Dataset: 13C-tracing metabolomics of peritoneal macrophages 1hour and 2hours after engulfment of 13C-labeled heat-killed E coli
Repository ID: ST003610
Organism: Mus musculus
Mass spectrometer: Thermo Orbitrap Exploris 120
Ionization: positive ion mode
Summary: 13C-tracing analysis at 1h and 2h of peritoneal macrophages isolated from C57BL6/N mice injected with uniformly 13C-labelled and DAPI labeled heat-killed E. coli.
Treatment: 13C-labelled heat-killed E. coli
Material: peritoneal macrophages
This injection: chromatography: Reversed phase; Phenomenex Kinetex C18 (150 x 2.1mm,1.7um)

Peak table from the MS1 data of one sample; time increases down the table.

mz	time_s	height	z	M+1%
112.024	234	1.1e5	-	-
91.505	234	8.3e5	-	-
163.990	234	3.2e5	-	-
261.465	234	1.2e5	-	-
96.011	234	9.4e4	-	-
193.006	234	6.7e4	-	-
284.911	234	6.6e4	-	-
114.022	235	1.0e5	-	-
97.992	235	8.6e4	-	-
148.019	235	8.1e4	-	-
160.971	235	7.2e4	-	-
241.216	235	6.2e4	-	-
98.016	235	2.7e5	-	-
113.519	235	1.2e5	-	-
185.983	235	7.3e4	-	-
122.097	235	7.0e4	-	-
163.990	235	2.2e5	-	-
710.222	235	9.8e4	-	-
133.033	235	8.4e4	-	-
98.008	235	6.3e4	-	-
163.965	235	5.6e4	-	-
78.500	236	1.1e5	-	-
288.893	236	8.2e4	-	-
168.016	236	6.3e4	-	-
138.480	236	2.4e5	-	-
200.990	236	7.3e4	-	-
83.536	236	1.3e5	-	-
173.960	236	9.6e4	-	-
264.943	236	8.0e4	-	-
131.035	237	2.1e5	-	-
709.935	237	1.2e5	-	-
175.012	237	1.5e5	-	-
91.009	237	1.5e5	-	-
200.990	237	1.2e5	-	-
190.967	237	8.8e4	-	-
167.986	237	8.1e4	-	-
275.938	237	5.0e4	-	-
91.505	237	8.0e5	-	-
214.004	237	9.1e4	-	-
173.957	237	9.1e4	-	-
